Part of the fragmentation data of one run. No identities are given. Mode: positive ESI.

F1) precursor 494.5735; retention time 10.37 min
492.5480 100
242.2848 82
226.9508 71
270.3140 58
305.1478 45
271.3169 43
360.3178 43
377.2270 31
268.2907 30
381.2115 30
410.2290 29
471.8199 29
252.1290 28
333.3605 28
385.4044 28
492.4734 28
200.8744 28
429.2589 27
492.2658 26
318.7943 26
451.7857 26
362.9182 25
153.1803 24
285.8061 24
469.7944 24
330.1232 24
418.2539 24
449.7496 24

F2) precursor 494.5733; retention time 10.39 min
494.5677 100
492.5534 3
226.9517 2
242.2823 1
270.3151 1
489.8231 1
288.9148 1
271.3173 1
362.9319 1
451.7867 1
425.2987 1
489.7959 1

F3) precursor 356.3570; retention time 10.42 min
314.1913 100
356.3543 81
316.1910 69
315.1939 25
317.1926 15
287.1808 13
332.2041 11
338.3420 9
217.0980 8
354.3717 7
218.9149 6
354.1736 6
245.1256 6
289.1822 5
107.0860 5
220.0789 5
288.9232 5
135.1214 5
153.1615 5
102.9416 5
132.9852 5
200.0499 5
161.0114 5
300.2979 5
315.2426 5
321.3279 5
354.2935 5
268.2617 5

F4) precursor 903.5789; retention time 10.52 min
606.2767 100
520.2443 89
226.9496 69
702.8541 64
548.2733 53
634.8654 53
430.9092 51
607.2769 48
460.2253 48
492.2543 45
575.2667 45
521.2444 44
519.2314 39
493.2573 33
522.2452 32
635.2798 32
498.8919 31
886.5620 30
636.2993 29
885.5877 28
533.2542 27
362.9203 27
459.2151 24
549.2714 24
482.3700 23
488.2527 23
519.8344 23
600.4623 23

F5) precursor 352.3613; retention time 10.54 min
243.1210 100
350.2078 96
100.0756 89
311.8979 74
314.1869 74
253.1661 72
282.3051 72
284.8205 70
287.1923 66

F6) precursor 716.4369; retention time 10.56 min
226.9490 100
362.9226 65
430.9106 56
447.9016 56
647.4990 52
648.4787 44
158.9615 43
646.5156 42
466.5299 40
442.8747 39
276.1907 34
713.5939 32
247.1289 32
575.3217 32
360.3148 30
713.4437 30
550.4373 29
648.3351 29
498.9006 28
653.4944 28
680.4611 28
524.3970 27
407.2190 26
444.8665 26
512.8198 26
580.8442 26
645.4445 26
446.8922 26

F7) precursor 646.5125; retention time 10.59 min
442.8604 100
158.9609 85
229.0970 75
216.9088 72
644.5075 65
424.7547 64
306.8999 63
544.3921 63
600.5214 63
325.0003 60
191.0371 59
509.3118 57
541.2434 57
180.1404 56
452.2006 56
601.4913 56
226.9510 52
579.4101 52
472.1003 51
523.6036 51
548.4324 49
577.3375 49
593.8287 49
602.4691 49
288.8861 48
526.4677 48
530.4393 48
209.1353 46

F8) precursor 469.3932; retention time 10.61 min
466.5333 100
467.5359 75

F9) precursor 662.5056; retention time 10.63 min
662.4988 100
462.3484 17
473.0928 16
434.3179 16
252.8765 15
432.3341 15
158.9766 14
319.1859 14
546.3798 14
660.5479 13
133.0673 12
246.1846 12
559.2806 12
279.2002 11
463.3462 11
148.0729 11
495.2720 11
434.2556 11
660.4956 11
618.4433 11
518.3508 10
116.0525 10
374.8771 10
521.4077 10
184.8860 10
307.2764 10
659.4366 10
424.2352 9

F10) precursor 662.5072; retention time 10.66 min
462.3529 100
184.8846 52
319.1809 47
320.1888 39
546.3749 38
150.0644 38
501.3736 36
524.8215 35
660.3046 32
523.4598 32
236.1337 31
456.8358 30
205.0996 29
319.9503 28
404.3048 28
386.3036 27
406.2797 27
659.5013 26
306.2802 25
565.3823 25
405.3134 25
107.0359 24
516.3843 24
362.9241 23
574.7728 23
282.3139 22
288.2373 22
246.1848 22

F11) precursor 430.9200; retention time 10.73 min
226.9498 100
320.8633 18
184.8933 17
386.8467 9
252.8786 8
227.0137 8
428.4170 7
227.9519 7
429.0270 7
182.8915 7
158.9604 6
226.7859 6
228.9612 6
429.3126 6

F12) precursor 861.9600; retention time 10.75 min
522.5917 100
523.5972 44
226.9540 22
524.6088 16
388.8417 13
227.9583 13
520.5923 12
300.2402 11
311.9365 10
362.9265 9
439.5040 9
498.9999 9
554.7734 9
389.8495 9
143.9978 8
158.9631 8
352.8983 8
454.8535 8
560.4603 8
438.4938 8
658.8872 8
453.8862 8
520.9557 8
132.9887 8
522.1193 8
607.6483 8
223.0190 8
735.5096 8

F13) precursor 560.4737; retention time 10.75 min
557.4427 100
544.5103 96
430.9148 88
558.5627 76
543.4591 74
542.4651 70
216.9179 66
226.9487 62
207.1371 56
414.7889 54
488.8361 51
517.9675 51
303.1623 50
330.8469 50
421.8028 49
288.9284 48
546.5284 48

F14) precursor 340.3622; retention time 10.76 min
338.3424 100
303.3009 46
116.9718 42
307.1957 42
267.1042 36
301.0900 36
180.0659 35
233.2249 35
322.3152 33
136.1197 32
247.2384 30
163.1479 28
284.2906 27

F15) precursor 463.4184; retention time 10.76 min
463.4131 100
242.2805 25
226.9507 21
268.2993 15
461.4685 14
386.4719 13
303.2212 13
293.2023 13
330.7962 13
205.8900 11
214.2460 11
298.3093 11
243.2922 11
367.2735 11
460.7785 11
257.2876 10
389.3263 10
423.1471 10
461.3977 8
362.3318 8
393.2113 7

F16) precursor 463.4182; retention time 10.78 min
226.9516 100
242.2824 94
420.8832 85
158.9619 70
461.3941 66
306.8850 62
270.3112 56
156.1331 55
366.7927 55
145.0101 54
214.2466 51
461.2992 51
444.4255 50
363.3374 48
227.9537 46
224.2367 45
294.9462 45
446.1685 45

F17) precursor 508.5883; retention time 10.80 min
254.2826 100
506.3616 94
256.2957 87
100.0735 75
260.2332 75
506.5575 75
385.8109 73
230.1137 65
310.3153 65
267.1562 63
308.9214 63
320.8517 63
262.2535 62
270.3056 62
437.1590 62
207.2115 61
306.8947 61
260.8854 59
394.8710 59
488.5325 59
284.2893 55
397.0216 52
226.9527 51
257.3163 51
506.0552 51
175.9525 49
407.3597 49
471.1047 49

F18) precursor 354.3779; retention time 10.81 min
354.3728 100
284.2930 46
352.3536 10
285.2982 9
100.0715 7
352.2115 7
229.0672 6
270.3146 6
296.8535 6
310.3048 6
334.7137 6
337.3472 6
338.3523 5
266.2786 5
216.9267 5
220.9321 5
226.9423 5
271.0515 5
312.3220 5
317.1936 5
200.9844 5

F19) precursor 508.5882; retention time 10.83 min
506.5655 100
506.3928 88
505.3865 86
256.2978 51
122.1075 47
226.9485 46
351.1969 42
254.2799 40
191.0677 39
215.0666 39
417.7989 39
240.2606 38
304.8981 37
325.3292 36
468.6915 34
505.5586 33
203.7681 33
306.8960 33
339.7767 33
488.4498 33
257.2610 32
156.9902 31
271.3133 30
490.4093 30
505.3325 30
209.2252 29
371.3454 29
471.1021 29

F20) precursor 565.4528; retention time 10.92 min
158.9628 100
226.9494 91
362.9212 76
430.9126 55
548.4748 43
530.4957 23
563.3835 23
562.4678 23
431.9165 18
549.4839 18
151.0815 17
260.2463 17
233.2403 17
215.1015 16
121.0999 15
176.1164 15
299.1421 14
496.4394 13
294.9389 13
466.5476 13
402.3341 13
563.8540 13
236.2380 12
292.2207 12
334.2699 12
495.4313 12
105.0806 12
404.3207 12

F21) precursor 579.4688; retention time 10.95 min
226.9509 100
256.2632 84
564.5017 84
530.4944 73
442.8684 60
430.9081 54
284.3280 44
577.3632 44
184.8842 39
347.1614 39
443.3908 39
446.9005 37
537.1962 37
570.0880 36
447.3307 35
576.5981 35
155.0312 35
233.1888 35
279.1862 35
444.8295 35
489.5060 35
524.1700 35
254.9977 34
464.4137 34
465.4094 34
542.4796 33
308.2520 32
558.5345 32

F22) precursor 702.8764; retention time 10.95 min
226.9501 100
430.9134 44
498.8978 22
362.9214 18
566.8942 18
363.9212 14
634.8740 14
431.9187 12
551.3072 12
158.9618 11
281.1318 11
700.5228 11
495.5753 10
654.2030 10
363.9474 9
225.0307 9
431.9608 9
460.3493 9
263.1669 8
420.8802 8
500.9423 8
587.4984 8
665.9233 8
343.2452 8
471.1248 8
699.6064 8
570.2733 8
135.0306 7

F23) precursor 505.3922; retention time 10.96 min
256.2993 100
184.8881 74
503.5253 71
284.3278 58
502.3568 57
373.2141 49
239.2365 48
445.7913 46
261.2396 45
439.1428 45
301.1699 44
145.1016 41
270.3190 40
346.7944 40
503.3160 40
226.9517 38
486.2088 37
353.7977 36
388.8563 36
502.9178 35
389.8410 34
456.8399 34
503.4803 34
320.8629 32
443.4500 32

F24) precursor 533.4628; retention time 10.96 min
533.4552 100
226.9474 26
518.5713 12
438.5048 11
290.8083 8
417.8232 8
227.9483 8
198.2346 8
495.5576 8
530.3033 8
158.9690 7
317.8431 7
381.7875 7
398.3501 7
530.4753 7
237.0373 7
273.1860 7
359.1980 7
179.0713 7
221.1689 7
263.1281 7
498.9130 7
382.3555 7
531.5333 7
236.1739 6
531.2066 6
531.3397 6
375.3088 6

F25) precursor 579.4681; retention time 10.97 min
577.4567 100
226.9492 93
158.9622 83
576.3834 80
406.2940 77
308.8888 70
560.5014 58
212.2034 57
576.8900 52
576.4604 50
577.3883 50
542.6058 49
509.4549 48
251.1562 43
243.9505 41
576.4902 41
577.8507 41
306.8964 40
564.4869 40
184.8840 39
189.1269 39
558.5285 39
438.5079 38
191.1249 37
227.2390 37
362.9131 37
408.3441 37
460.4619 37

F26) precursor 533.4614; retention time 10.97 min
226.9506 100
531.3879 52
490.8223 31
531.5407 29
164.1037 28
284.3171 27
307.8012 25
374.3020 23
490.9237 23
497.4634 23
206.1954 22
350.8714 22
158.9622 22
471.7947 21
218.9333 20
285.8193 20
145.0820 19
511.2529 18
531.3527 16
530.5245 13

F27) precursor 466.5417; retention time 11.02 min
464.5187 100
242.2761 97
226.9508 50
275.3468 50
463.4071 50
424.3024 47
264.1155 46
184.8831 42
265.9463 42
270.3070 42
352.8041 42
214.2526 40
395.3481 39
428.7913 39
232.2250 38
463.5322 38
464.4281 37

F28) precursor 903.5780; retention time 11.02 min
226.9495 100
606.2794 73
520.2449 56
519.2346 54
460.2167 39
492.2569 36
493.2499 35
362.9368 31
635.2902 29
522.2652 27
887.5534 27
607.2830 26
634.8677 23
521.2430 23
158.9593 22
548.2739 22
461.2270 22
505.2159 21
885.5511 20
886.5527 20
901.6147 19
574.2458 18
594.2773 18
566.8863 17
549.2595 17
703.3417 17
825.5200 17
593.2634 15

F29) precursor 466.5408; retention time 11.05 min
464.5150 100
226.9489 73
463.4078 50
214.2539 40
226.9803 39
228.1664 38
346.1329 38
427.3746 38
379.2770 35
423.1535 35
123.0764 34
219.9173 33
410.4046 33
158.9655 32
332.8214 32
463.7635 32
242.2830 29

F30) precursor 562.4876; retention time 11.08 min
560.4608 100
560.5091 78
158.9658 72
226.9502 68
430.9121 67
362.9222 54
548.4712 33
296.3219 30
494.9584 27
559.3879 27
559.5310 27
266.2783 26
560.3859 25
148.9262 23
437.1378 21
208.1378 20
276.2269 20
364.9234 20
507.3496 20
467.7987 19
282.3004 19
453.3739 19
518.1573 19
560.1362 18
287.1399 18
295.0111 18
309.1486 18
559.4496 16

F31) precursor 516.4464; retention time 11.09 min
514.5308 100
226.9510 96
496.4720 71
381.1337 43
497.4848 41
107.9690 38
451.4227 35
473.0979 34
252.2712 32
270.2393 32
158.9606 32
311.9337 32
348.1740 31
404.7727 31
362.9265 30
240.2623 29
270.3130 29
430.9017 29
263.1309 28
284.2939 28
379.9240 28
192.1832 28
242.8515 28
123.1144 27
454.7951 27
474.0950 25
128.1407 24
513.3248 24

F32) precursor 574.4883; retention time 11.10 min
504.4354 100
505.4346 63
439.1504 49
226.9513 45
537.2830 43
93.0684 42
145.1013 36
251.0524 36
558.4844 36
473.1134 34
513.4294 34
442.8914 33
535.1030 32
572.4598 32
556.4918 31
389.1739 30
347.8027 28
374.8918 28
430.9145 28
530.9443 28
546.8522 27
561.4988 27
406.2958 26
529.5234 26
510.4416 22
572.5963 22
505.3904 21
371.1568 19

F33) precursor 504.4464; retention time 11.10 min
388.8475 100
301.1659 66
184.8885 59
502.5141 48
267.2668 44
284.3375 44
242.2873 43
502.7874 42
226.9472 42
270.3212 42
437.1339 42
265.9701 40
256.2988 39
479.1677 39
497.7968 39
149.0673 37
501.5216 35
502.3496 35
484.4146 34
456.8604 33
256.2606 32
324.0756 32
216.9178 31
320.8643 31
488.5193 31
488.4439 30
501.3561 30
501.3412 29

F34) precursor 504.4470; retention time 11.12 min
226.9574 100
184.8858 87
388.8472 77
256.2951 62
320.8646 62
501.3738 61
301.1715 58
501.3237 51
252.8754 46
474.2957 42
501.8503 42
220.1070 41
335.2380 41
243.9351 40
170.1555 39
179.8948 36
306.2159 36
319.2100 35
371.1785 34
482.5106 34
121.0888 33
270.3100 33
502.3526 33
388.8974 31
473.5288 31
284.2988 30
457.9754 30
490.2229 30

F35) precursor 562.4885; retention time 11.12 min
226.9498 100
362.9211 85
158.9653 85
560.4666 80
559.4255 69
559.5115 66
260.2330 57
560.5835 46
560.5057 40
195.1801 35
559.3934 34
292.2247 33
207.0996 32
559.5734 30
362.9641 29
293.1407 28
244.8499 28
332.8516 28
547.4990 28
544.4803 27
201.0830 26
331.8357 26
544.5503 26
294.2527 26
314.8969 26
254.1428 24
482.4450 24
108.0804 24

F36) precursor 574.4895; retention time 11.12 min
504.4360 100
505.4429 94
442.8659 54
572.4587 43
571.4199 39
462.8526 38
508.4486 36
510.3398 36
572.3414 36
301.1933 35
468.2638 34
301.1623 32
506.4636 32
213.1613 31
226.9469 31
421.1527 31
509.4544 31
306.1184 31
306.8990 29
371.1512 29
572.4159 29
542.4915 27
506.3970 22
572.5699 21

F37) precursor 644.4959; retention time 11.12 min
544.4270 100
574.4782 75
545.4421 50
320.2164 42
617.5016 32
628.5180 31
226.9460 30
505.4462 30
171.0525 26
575.4890 26
334.2379 26
158.0190 25
486.4271 25
563.3913 25
430.3603 24
619.4073 24
390.2921 23
532.4377 23
245.1801 22
345.1942 22
229.1212 21
361.2787 21
404.3173 21
252.8783 21
344.2592 21
158.9699 20
238.9066 20
260.8916 20

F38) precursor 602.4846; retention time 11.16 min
600.4946 100
226.9520 92
488.7875 66
158.9699 58
430.9109 52
461.3395 49
460.3329 38
294.9361 37
599.4026 36
362.9293 33
377.3312 33
503.3513 32
586.5883 32
557.4405 31
138.0538 31
475.3498 30
600.6634 30
421.3245 30
279.2090 29
298.1717 29
500.3623 29
539.2962 29
353.2506 28
465.2925 28
472.1094 28
191.0714 27
152.1400 27
159.9590 27

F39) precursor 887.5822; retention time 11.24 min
887.5698 100
438.5036 18
226.9495 16
362.9230 12
494.5684 9
430.9139 8
827.5505 8
522.5942 7
591.2661 6
885.5508 6
227.9577 6
439.5115 6
592.2594 5
593.2713 5
602.4795 5
566.8762 4
518.1051 4
484.0922 4
842.8871 4
651.8929 4
774.9205 4
515.2599 4
525.8721 4
837.7513 4
514.8935 4
518.4119 4
487.2724 3
583.8723 3

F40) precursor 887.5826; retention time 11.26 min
887.5695 100
438.5041 12
226.9516 12
828.5471 10
827.5446 10
593.2764 9
430.9138 8
439.5059 7
362.9284 6
609.2574 4
522.5926 4
548.2592 4
885.5702 4
616.5204 4
753.6651 4
605.4999 4
618.4989 4
515.2510 3
415.3257 3
871.0927 3
543.8748 3
200.9597 3
432.9592 3
591.2596 3
487.2565 3
706.8494 3
339.0183 3
364.2637 3

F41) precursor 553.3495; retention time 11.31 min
497.2773 100
498.2805 46
441.2126 14
442.2185 6
550.4763 5
499.2829 5
551.4576 5
550.5820 4
551.3528 4
551.6223 4
176.0873 4
385.1664 3
506.5079 3
254.2828 3
321.9867 3
496.4083 3
518.8334 3
497.1092 3

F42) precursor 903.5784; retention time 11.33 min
903.5654 100
661.2986 58
575.2650 34
662.3031 31
520.2430 20
515.2383 19
576.2673 18
606.2817 10
577.2684 10
460.2231 9
635.2774 9
226.9483 8
871.5366 8
593.2725 8
473.2284 7
516.2458 6
607.2811 5
601.2747 5
505.2275 5
901.5443 5
519.2394 5
492.2500 5
461.2260 4
547.2684 4
459.2128 4
522.2481 4
594.2730 4
886.5526 4

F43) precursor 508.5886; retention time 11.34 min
506.5655 100
270.3147 68
270.2751 49
475.2974 49
254.2823 47
499.8546 47
506.4504 47
330.1915 45
475.4493 41
357.1404 41
455.9245 41
258.2972 40
283.3112 40
256.2589 39
493.5379 39
155.0655 38
488.0394 38
280.2241 37
318.7869 37
464.3739 37
241.2689 36
255.2895 36
478.4965 36
262.2596 35
252.8814 34
335.2270 33
256.2950 32
439.1584 32

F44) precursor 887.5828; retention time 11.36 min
575.2618 100
593.2711 88
827.5442 84
226.9492 77
828.5484 59
362.9265 58
438.4949 54
516.2422 44
809.5329 39
576.2646 37
533.2507 34
515.2447 30
885.5480 29
158.9630 27
534.2601 22
518.2566 21
459.2191 21
884.5977 21
362.9707 20
870.5466 20
494.5643 20
686.5137 20
495.5639 19
430.9067 19
473.2317 19
519.2394 19
547.2520 18
577.2681 18

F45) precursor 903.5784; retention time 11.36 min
661.2983 100
575.2607 55
662.3007 50
576.2651 28
515.2410 21
520.2427 19
663.3000 16
516.2461 13
460.2212 11
519.2347 11
492.2482 11
548.2723 9
473.2279 9
606.2767 9
593.2706 8
226.9482 8
607.2789 8
660.2927 6
461.2247 6
487.2430 6
459.2111 6
577.2655 6
601.2820 6
474.2344 6
871.5203 6
634.8707 5
547.2625 5
702.8566 5

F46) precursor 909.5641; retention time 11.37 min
905.5646 100
226.9485 80
663.3065 74
906.5645 56
577.2656 55
662.3030 55
521.2502 38
576.2590 35
702.8619 30
575.2703 29
515.2415 25
770.8337 25
578.2614 24
907.5637 24
494.5557 22
549.2837 22
489.2480 20
498.8896 20
362.9269 18
665.3292 18
517.2468 17
906.6483 17
772.9438 16
460.2229 16
873.5377 15
634.8737 15
661.2868 15
607.2921 15

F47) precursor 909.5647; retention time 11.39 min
905.5691 100
663.3130 55
576.2649 52
906.5716 48
577.2749 44
226.9483 38
516.2435 33
494.5537 27
517.2431 27
662.3016 27
158.9625 26
474.2400 25
460.2084 25
575.2586 24
634.8770 21
521.2490 21
907.5795 20
904.5609 19
664.3007 18
578.2716 18
362.9267 17
227.9550 16
702.8613 16
661.3002 15
770.8462 15
495.5698 15
498.8933 13
631.2579 13

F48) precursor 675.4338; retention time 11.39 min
226.9499 100
146.1162 89
672.5474 85
672.9355 81
430.9071 62
341.2191 59
133.0623 54
279.1024 54
373.2746 54
537.4485 54
515.3610 53
295.1547 50
277.1705 49
542.4620 49
567.5135 49
568.5097 48
606.5358 48
149.1036 47
494.5599 47
671.5042 47
243.9412 46
353.1905 46
644.9485 46
196.1713 44
581.9330 44
343.8640 43
628.9546 43
338.3537 42

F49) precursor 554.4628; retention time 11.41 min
497.2760 100
498.2787 33
499.2798 13
441.2039 8
216.9322 7
552.5670 6
551.4774 6
166.0933 6
518.3407 6
497.1479 5
551.4222 5
420.8747 5
177.1105 5
256.2029 5
544.4012 5
552.4621 5
515.2902 5
552.6015 5
552.4997 4
219.1011 4
464.5086 4
480.5447 4
538.2883 4
551.3755 4
551.5914 4
168.1337 4
430.8969 4
439.2540 4

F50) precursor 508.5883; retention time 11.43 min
506.4489 100
506.5593 18
371.1542 11
278.2794 10
254.2787 10
487.7967 9
256.2632 8
494.8113 8
258.3037 8
439.1408 8
276.1473 8
107.0810 7
270.3217 7
242.2867 7
505.2213 7
148.0867 7
234.2232 7
469.9527 7
226.9507 6
256.2975 6
264.2685 6
297.2403 6
470.3713 6
459.7907 6
420.2986 6
489.4362 6
438.1362 6
506.8018 6

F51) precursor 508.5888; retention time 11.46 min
506.4525 100
142.0605 10
506.5716 10
270.3171 8
358.2926 8
505.3257 7
506.7068 7
207.9686 7
425.5103 7
254.2826 7
272.3145 7
284.3443 7
469.3329 6
278.2852 6
489.4303 6
226.9483 5
256.2542 5
301.9990 5
493.5207 5
217.2551 5
236.1337 5
505.3963 5
175.9604 5
256.3055 5
257.2972 5
296.2948 5
423.1037 5
506.3329 5

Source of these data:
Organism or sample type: Cyanobacteria
Acquired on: maXis
Preparation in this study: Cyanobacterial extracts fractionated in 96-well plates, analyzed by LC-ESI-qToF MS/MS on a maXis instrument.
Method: LC-ESI-qToF MS/MS, maXis
Title: Cyanobacteria
Accession: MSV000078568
